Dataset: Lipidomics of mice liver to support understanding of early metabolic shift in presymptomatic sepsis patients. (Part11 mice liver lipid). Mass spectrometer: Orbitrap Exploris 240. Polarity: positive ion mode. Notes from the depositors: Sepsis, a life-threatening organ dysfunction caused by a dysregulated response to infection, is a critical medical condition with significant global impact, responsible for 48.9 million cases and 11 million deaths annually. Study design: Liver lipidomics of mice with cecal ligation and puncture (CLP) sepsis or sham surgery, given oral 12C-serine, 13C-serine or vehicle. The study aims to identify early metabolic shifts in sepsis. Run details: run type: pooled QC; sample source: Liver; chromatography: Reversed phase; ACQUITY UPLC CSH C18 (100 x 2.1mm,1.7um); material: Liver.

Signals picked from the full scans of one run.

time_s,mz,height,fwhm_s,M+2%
189,791.548,8.0e5,4,38
189,371.240,7.1e5,5,-
189,853.538,6.9e5,4,26
189,397.272,6.5e5,4,-
189,557.444,4.4e5,3,-
189,427.290,4.2e5,5,-
189,785.599,4.1e5,4,-
189,786.602,4.1e5,3,-
189,825.535,3.7e5,3,-
189,768.578,3.3e5,3,-
189,838.559,3.2e5,5,-
189,818.567,3.2e5,4,-
189,762.569,3.2e5,5,-
189,770.535,3.1e5,4,-
189,768.650,3.0e5,4,-
189,726.507,3.0e5,4,-
189,785.548,2.8e5,4,-
189,931.533,2.5e5,4,-
189,875.520,2.5e5,5,-
189,465.250,2.2e5,5,-
189,707.601,2.1e5,3,-
189,1037.828,2.1e5,3,-
189,871.539,1.9e5,4,-
189,338.342,1.8e5,28,-
190,429.279,4.6e5,5,-
190,236.168,3.3e5,6,-
190,593.442,3.3e5,4,-
190,331.248,2.8e5,5,-
190,780.516,2.8e5,4,-
190,654.332,2.6e5,5,-
190,274.274,1.8e5,44,-
190,570.458,1.8e5,44,-
190,376.342,1.8e5,5,-
190,769.672,4.7e5,5,-
190,797.702,3.5e5,6,-
190,501.226,2.5e5,6,48
191,798.699,1.6e6,6,13
191,784.685,6.1e5,5,13
191,468.390,1.8e5,17,-
191,614.143,1.2e6,5,42
192,571.429,2.8e5,4,-
193,550.236,6.9e5,3,28
193,429.089,4.2e5,3,24
193,505.178,2.0e5,3,-
193,449.115,1.9e5,3,-
194,549.416,3.6e5,4,-
195,391.284,2.2e5,5,-
195,413.266,2.1e5,3,-
195,658.202,2.1e5,3,-
195,582.207,1.2e6,3,34
195,559.131,5.5e5,3,32
195,575.105,5.4e5,3,36
195,288.922,2.8e5,32,-
196,519.139,1.2e6,3,24
196,503.108,4.5e5,5,28
196,447.099,3.7e5,4,34
196,596.223,3.5e5,5,40
196,527.403,2.7e5,4,-
197,656.226,5.6e5,3,34
197,778.211,2.2e5,3,43
197,524.130,1.9e5,3,-
197,613.166,1.8e5,4,-
197,611.168,3.5e5,4,-
197,521.117,3.5e5,4,31
197,612.168,2.3e5,3,-
199,214.918,2.3e5,31,-
199,505.390,2.2e5,3,-
199,416.374,1.7e6,3,4
199,444.405,1.3e6,3,4
199,259.190,8.8e5,3,-
199,409.272,6.0e5,4,-
199,430.389,5.9e5,4,-
199,241.180,1.9e5,3,-
201,824.580,3.0e5,5,20
201,593.158,2.0e5,4,-
203,674.288,1.9e5,3,-
205,297.082,4.0e5,4,14
205,355.070,2.4e5,4,-
206,299.062,2.2e5,4,-
206,506.209,1.8e5,4,-
207,656.226,6.7e5,3,26
207,593.158,4.3e5,4,32
207,431.068,3.8e5,3,28
207,526.431,2.4e5,45,-
207,633.148,2.4e5,3,-
207,649.124,2.2e5,4,-
207,670.242,1.8e5,4,-
207,538.145,9.3e5,3,32
207,658.202,4.2e5,3,43
207,630.173,3.9e5,3,-
207,521.118,3.3e5,4,38
207,631.172,2.8e5,3,-
207,694.400,2.3e5,3,-
207,632.170,2.0e5,4,-
209,674.288,2.6e5,5,-
209,822.564,2.9e5,5,-
213,473.318,4.0e5,3,-
213,368.425,1.1e6,5,-
213,546.407,5.5e5,3,-
213,587.369,1.8e5,8,-
